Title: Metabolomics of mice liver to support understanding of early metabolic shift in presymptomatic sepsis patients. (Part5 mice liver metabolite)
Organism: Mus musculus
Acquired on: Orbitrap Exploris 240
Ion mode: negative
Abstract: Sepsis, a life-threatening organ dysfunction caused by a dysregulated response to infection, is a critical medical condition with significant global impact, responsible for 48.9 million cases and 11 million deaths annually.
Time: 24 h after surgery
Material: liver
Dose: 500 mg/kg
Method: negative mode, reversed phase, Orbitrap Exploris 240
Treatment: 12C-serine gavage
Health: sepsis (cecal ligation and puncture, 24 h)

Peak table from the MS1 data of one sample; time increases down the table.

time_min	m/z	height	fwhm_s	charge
6.77	111.020	3.2e4	48	-
6.78	133.907	8.4e4	27	-
6.78	275.906	7.4e4	17	-
6.78	168.989	5.1e4	3	-
6.79	203.886	1.3e5	68	-
6.79	606.735	2.9e4	5	-
6.81	226.892	6.2e4	44	-
6.81	150.876	6.1e4	26	-
6.81	279.866	3.3e4	36	-
6.81	180.905	2.9e4	45	-
6.83	224.895	1.7e5	44	-
6.83	223.902	7.5e4	26	-
6.83	271.065	5.4e4	3	-
6.83	256.867	3.8e4	21	-
6.84	331.036	5.8e4	2	-
6.84	377.041	4.2e4	3	-
6.84	367.013	3.3e4	3	-
6.84	321.872	3.0e4	17	-
6.85	236.979	9.6e4	4	-
6.86	220.896	5.9e4	48	-
6.86	347.919	3.5e4	3	-
6.86	100.953	3.1e4	160	-
6.86	274.960	2.9e4	96	-
6.87	92.920	8.2e4	59	-
6.87	505.801	2.9e4	66	-
6.88	185.082	2.9e4	5	-
6.91	289.141	1.3e5	3	-
6.91	357.128	1.2e5	3	-
6.91	243.135	7.1e4	3	-
6.91	136.984	3.4e4	60	-
6.91	172.894	2.9e4	49	-
6.92	131.071	3.3e4	15	-
6.92	261.864	3.0e4	61	-
6.94	206.855	6.2e4	25	-
6.94	187.842	4.7e4	54	-
6.95	195.874	9.1e4	44	-
6.95	270.971	5.6e4	36	-
6.95	289.895	3.9e4	46	-
6.96	248.887	1.4e5	64	-
6.96	384.175	8.7e4	4	-
6.96	250.884	5.6e4	50	-
6.96	204.897	4.8e4	55	-
6.96	333.178	4.4e4	3	-
6.97	514.325	6.0e4	3	-
6.99	171.066	1.1e5	3	-
6.99	152.978	5.3e4	75	-
7.01	199.043	7.9e4	3	-
7.01	172.098	5.2e4	4	-
7.01	205.014	3.3e4	31	-
7.02	180.989	1.1e5	5	-
7.03	119.908	1.4e5	11	-
7.03	133.907	7.6e4	9	-
7.04	289.934	8.5e4	50	-
7.04	243.124	3.2e4	3	-
7.04	209.923	2.9e4	22	-
7.04	134.914	2.9e4	54	-
7.05	324.007	5.3e4	3	-
7.05	334.036	4.9e4	3	-
7.05	157.087	3.8e4	3	-
7.06	179.903	3.2e4	47	-
7.06	281.903	2.9e4	19	-
7.07	285.080	7.1e4	3	-
7.07	514.325	4.2e4	3	-
7.08	182.989	7.9e4	10	-
7.10	169.925	1.0e5	48	-
7.10	230.986	9.5e4	3	-
7.10	142.914	8.7e4	9	-
7.10	145.924	3.1e4	21	-
7.11	261.134	8.5e4	3	-
7.11	227.093	6.8e4	3	-
7.13	151.884	6.6e4	49	-
7.13	204.018	2.8e4	35	-
7.14	158.908	7.3e4	68	-
7.14	216.883	4.0e4	41	-
7.14	178.904	4.0e4	31	-
7.15	271.893	5.4e4	19	-
7.15	154.974	4.3e4	57	-
7.15	213.015	4.2e4	3	-
7.17	94.917	3.5e4	61	-
7.18	178.880	7.4e4	75	-
7.18	398.191	5.5e4	3	-
7.18	435.173	4.3e4	3	-
7.18	430.020	3.1e4	5	-
7.20	248.904	1.2e5	105	-
7.20	133.907	8.2e4	10	-
7.20	163.897	6.4e4	14	-
7.20	186.904	6.1e4	3	-
7.20	114.918	4.3e4	19	-
7.20	419.992	3.4e4	4	-
7.21	724.703	3.3e4	9	-
7.22	214.926	3.3e4	50	-
7.23	230.986	5.3e4	3	-
7.23	103.977	3.0e4	58	-
7.24	211.098	1.5e5	3	-
7.24	294.982	4.5e4	2	-
7.24	167.108	4.1e4	5	-
7.25	183.005	1.4e5	3	-
7.26	223.902	5.7e4	15	-
7.26	249.032	5.3e4	4	-
7.27	301.932	9.6e4	3	-
7.27	322.941	4.4e4	3	-
7.28	125.097	1.2e5	3	-
7.28	332.020	1.2e5	3	-
7.28	321.991	7.5e4	3	-
7.28	299.096	6.6e4	3	-
7.28	287.022	5.8e4	3	-
7.28	328.026	4.9e4	3	-
7.28	281.010	3.9e4	3	-
7.28	355.010	3.5e4	3	-
7.28	346.864	3.0e4	9	-
7.29	223.028	1.4e5	3	-
7.29	339.956	1.2e5	3	-
7.29	329.927	5.7e4	3	-
7.29	276.994	4.2e4	3	-
7.29	102.957	4.0e4	124	-
7.30	155.071	5.5e4	2	-
7.32	102.934	6.0e4	51	-
7.32	255.070	5.1e4	5	-
7.32	277.908	3.0e4	3	-
7.33	338.023	1.3e5	3	-
7.33	362.031	6.6e4	5	-
7.33	247.136	3.7e4	3	-
7.33	340.019	3.4e4	3	-
7.34	271.166	4.9e4	3	-
7.35	145.087	5.2e4	3	-
7.36	303.145	6.7e4	3	-
7.37	231.124	6.1e4	3	-
7.38	357.197	1.3e5	3	-
7.39	255.062	9.8e4	3	-
7.39	371.255	7.4e4	3	-
7.39	152.002	3.0e4	3	-
7.39	205.035	2.9e4	19	-
7.40	385.961	9.4e4	3	-
7.40	271.119	3.4e4	5	-
7.40	171.066	3.1e4	26	-
7.40	231.160	2.8e4	4	-
7.41	185.082	1.1e5	4	-
7.44	210.077	5.4e4	3	-
7.45	102.934	5.8e4	5	-
7.45	313.112	3.1e4	3	-
7.46	299.027	6.7e4	3	-
7.46	84.991	3.8e4	78	-
7.47	403.197	3.9e4	4	-
7.48	267.160	3.3e4	3	-
7.50	159.103	3.5e4	6	-
7.50	253.145	3.0e4	4	-
7.51	168.103	6.0e4	3	-
7.54	269.085	6.8e4	3	-
7.55	185.118	9.7e4	3	-
7.55	294.065	6.4e4	3	-
7.56	188.951	5.6e4	3	-
7.56	144.962	3.7e4	3	-
7.58	417.213	7.2e4	4	-
7.59	134.987	1.3e5	4	-
7.59	345.155	1.1e5	3	-
7.59	152.035	7.5e4	3	-
7.59	536.084	5.8e4	3	-
7.59	287.150	5.7e4	3	-
7.61	174.926	2.9e4	16	-
7.63	102.934	6.0e4	10	-
7.64	511.819	3.0e4	17	-
7.65	221.082	8.7e4	3	-
7.65	688.753	6.6e4	66	-
7.65	239.129	3.4e4	9	-
7.66	462.878	1.1e5	75	-
7.66	293.177	2.9e4	16	-
7.68	431.229	1.7e5	3	-
7.68	413.191	6.7e4	3	-
7.68	442.167	4.4e4	21	-
7.68	241.145	3.3e4	9	-
7.69	329.086	1.3e5	3	-
7.69	608.735	2.9e4	84	-
7.70	738.767	3.6e4	36	-
7.71	283.101	5.2e4	3	-
7.72	199.134	1.5e5	3	-
7.72	433.104	7.4e4	3	-
7.72	102.934	7.3e4	6	-
7.72	173.118	6.8e4	3	-
7.72	249.113	6.2e4	3	-
7.73	281.027	1.6e5	3	-
7.73	227.129	3.9e4	5	-
7.75	344.864	3.2e4	32	-
7.75	302.912	2.8e4	5	-
7.76	416.208	1.1e5	3	-
7.76	348.220	4.3e4	3	-
7.76	211.134	4.0e4	4	-
7.76	669.749	3.5e4	45	-
7.77	147.947	4.3e4	11	-
7.77	171.947	4.2e4	42	-
7.77	327.164	4.0e4	3	-
7.77	175.961	3.5e4	8	-
7.77	507.876	3.3e4	22	-
7.77	127.942	3.0e4	18	-
7.78	253.145	7.9e4	3	-
7.78	223.901	7.3e4	14	-
7.78	131.944	3.1e4	44	-
7.78	494.815	2.9e4	23	-
7.78	766.695	2.8e4	21	-
7.79	289.895	4.3e4	24	-
7.79	519.779	3.0e4	13	-
7.80	505.801	3.9e4	5	-
7.81	102.934	6.9e4	5	-
7.81	556.817	4.2e4	56	-
7.81	355.849	3.6e4	40	-
7.81	403.849	3.2e4	7	-
7.81	598.780	3.1e4	23	-
7.81	256.868	2.9e4	13	-
7.82	427.989	6.4e4	3	-
7.82	173.118	5.1e4	3	-
7.82	330.899	4.0e4	51	-
7.82	386.859	3.7e4	24	-
7.83	219.951	6.4e4	19	-
7.83	598.854	4.7e4	52	-
7.83	355.029	4.2e4	3	-
7.83	189.940	3.1e4	16	-
7.85	396.891	8.8e4	79	-
7.85	241.914	4.7e4	8	-
7.85	200.859	3.8e4	14	-
7.85	355.158	3.5e4	3	-
7.85	126.874	3.3e4	11	-
7.85	202.929	2.8e4	9	-
7.86	229.145	8.4e4	3	-
7.86	464.880	3.7e4	18	-
7.86	690.694	3.3e4	20	-
7.87	384.861	8.4e4	66	-
7.87	265.877	3.1e4	9	-
7.88	477.778	3.6e4	18	-
7.88	793.690	3.1e4	10	-
7.88	218.952	2.8e4	7	-
7.89	224.909	4.2e4	59	-
7.90	315.182	7.6e4	3	-
7.90	541.824	4.1e4	14	-
7.90	222.901	3.2e4	11	-
7.90	256.921	3.2e4	37	-
7.91	420.250	7.4e4	3	-
7.91	221.843	3.7e4	57	-
7.91	212.921	3.6e4	13	-
7.91	341.179	3.4e4	4	-
7.91	263.866	3.4e4	28	-
7.91	160.893	3.3e4	26	-
7.91	204.897	3.2e4	9	-
7.91	251.938	3.1e4	8	-
7.92	538.826	4.0e4	26	-
7.92	163.978	3.4e4	20	-
7.92	227.901	3.2e4	18	-
7.92	179.903	2.8e4	6	-
7.93	582.881	3.6e4	39	-
7.93	452.850	3.2e4	9	-
7.93	299.825	3.0e4	18	-
7.94	134.895	9.6e4	3	-
7.94	127.942	5.4e4	31	-
7.94	358.841	4.7e4	33	-
7.94	183.856	4.6e4	19	-
7.94	198.932	4.6e4	48	-
7.94	174.926	4.5e4	28	-
7.94	318.872	3.6e4	43	-
7.94	385.163	3.5e4	17	-
7.94	114.949	3.5e4	5	-
7.94	579.812	3.2e4	19	-
7.94	165.894	3.1e4	5	-
7.94	142.929	3.0e4	4	-
7.96	349.903	4.3e4	76	-
7.96	176.949	3.5e4	5	-
7.96	218.952	3.3e4	10	-
7.96	223.951	3.3e4	16	-
7.96	141.936	3.1e4	26	-
7.97	418.041	1.0e5	3	-
7.97	223.134	7.7e4	3	-
7.97	407.169	5.1e4	4	-
7.97	343.893	4.2e4	33	-
7.97	738.767	4.1e4	19	-
7.97	489.825	3.6e4	24	-
7.98	239.067	1.2e5	3	-
7.98	180.067	8.2e4	3	-
7.98	420.038	6.2e4	3	-
7.98	430.067	5.7e4	3	-
7.98	766.695	4.0e4	11	-
7.98	100.953	3.5e4	7	-
7.98	520.911	3.5e4	26	-
7.98	517.779	3.3e4	40	-
7.99	219.951	8.4e4	12	-
7.99	470.838	8.1e4	48	-
7.99	325.907	4.6e4	65	-
7.99	187.889	4.0e4	5	-
8.00	435.206	7.3e4	3	-
8.00	173.909	6.0e4	59	-
8.00	283.856	4.5e4	15	-
8.00	436.132	4.3e4	59	-
8.00	314.848	3.8e4	20	-
8.00	186.934	3.3e4	41	-
8.00	130.984	3.2e4	26	-
8.01	223.901	9.5e4	20	-
8.01	147.947	4.1e4	11	-
8.01	793.690	4.1e4	7	-
8.01	474.193	3.4e4	20	-
8.01	216.870	3.3e4	16	-
8.01	146.884	2.9e4	15	-
8.01	181.908	2.8e4	7	-
8.02	195.139	8.8e4	3	-
8.02	102.934	6.7e4	5	-
8.02	362.941	5.8e4	79	-
8.02	393.894	5.8e4	12	-
8.02	484.834	5.4e4	69	-
8.02	756.740	3.7e4	14	-
8.03	462.805	9.0e4	118	-
8.03	141.913	4.9e4	63	-
8.03	473.996	4.5e4	7	-
8.03	430.166	4.0e4	3	-
8.03	392.894	3.6e4	3	-
8.03	539.825	3.1e4	14	-
8.03	538.802	3.0e4	8	-
8.04	194.082	8.9e4	3	-
8.04	452.923	5.1e4	77	-
8.05	243.160	1.3e5	3	-
8.05	419.959	6.1e4	3	-
8.05	530.792	4.1e4	42	-
8.05	744.784	3.7e4	43	-
8.05	690.750	3.6e4	48	-
8.05	538.826	3.4e4	23	-
8.05	463.890	3.2e4	11	-
8.05	390.873	3.2e4	14	-
8.05	778.711	3.0e4	30	-
8.05	617.768	3.0e4	44	-
8.05	187.842	3.0e4	5	-
8.05	126.874	2.9e4	7	-
8.06	394.818	3.3e4	62	-
8.08	474.835	1.3e5	83	-
8.08	316.948	1.1e5	88	-
8.08	678.797	4.3e4	21	-
8.08	598.780	3.0e4	5	-
8.09	316.875	9.2e4	104	-
8.09	328.904	7.9e4	77	-
8.09	102.934	7.7e4	8	-
8.09	616.768	4.0e4	23	-
8.09	248.922	3.5e4	24	-
8.09	165.844	3.3e4	20	-
8.10	601.324	1.2e5	3	-
8.10	754.740	5.2e4	38	-
8.10	270.208	4.8e4	3	-
8.10	573.789	3.3e4	12	-
8.10	227.901	3.2e4	14	-
8.10	263.866	3.2e4	8	-
8.11	334.010	1.7e5	3	-
8.11	344.038	1.5e5	3	-
8.11	362.049	1.4e5	3	-
8.11	382.012	1.1e5	3	-
8.11	241.914	5.5e4	15	-
8.11	83.931	4.1e4	36	-
8.11	171.879	4.0e4	28	-
8.11	290.890	2.9e4	10	-
8.11	186.853	2.8e4	13	-
8.12	227.165	1.4e5	3	-
8.12	394.086	6.6e4	3	-
8.12	406.847	6.4e4	53	-
8.12	106.944	4.0e4	26	-
8.13	411.305	9.3e4	3	-
8.13	497.850	5.1e4	53	-
8.13	175.962	4.0e4	24	-
8.13	158.939	3.8e4	66	-
8.13	147.942	3.2e4	62	-
8.14	471.837	6.3e4	26	-
8.14	188.888	3.2e4	18	-
8.15	203.074	3.4e4	10	-
8.16	219.951	8.0e4	9	-
8.16	489.825	4.5e4	40	-
8.16	666.841	3.4e4	7	-
8.16	343.893	3.2e4	13	-
8.16	241.145	3.0e4	4	-
8.18	191.860	6.7e4	54	-
8.18	183.856	5.2e4	47	-
8.18	624.755	4.1e4	77	-
8.18	414.851	3.8e4	28	-
8.18	119.033	3.5e4	12	-
8.18	398.887	3.3e4	50	-
8.18	538.801	2.9e4	5	-
8.18	318.872	2.8e4	5	-
8.19	214.880	2.9e4	6	-
8.20	582.881	3.4e4	7	-
8.20	149.004	3.0e4	6	-
8.21	102.934	6.5e4	6	-
8.21	295.137	5.9e4	9	-
8.21	432.065	3.4e4	3	-
8.22	216.883	8.8e4	40	-
8.22	446.906	6.0e4	66	-
8.22	242.082	5.0e4	3	-
8.22	672.780	3.2e4	22	-
8.22	233.890	2.9e4	13	-
8.23	191.932	6.5e4	14	-
8.23	610.810	5.1e4	75	-
8.23	147.939	4.1e4	61	-
8.23	141.868	3.4e4	23	-
8.23	306.908	2.8e4	31	-
8.24	310.857	6.0e4	22	-
8.24	524.775	4.8e4	42	-
8.25	411.881	6.3e4	49	-
8.25	353.849	6.1e4	57	-
8.25	206.855	5.4e4	49	-
8.25	126.874	4.9e4	38	-
8.25	212.921	4.8e4	42	-
8.25	451.808	3.1e4	13	-
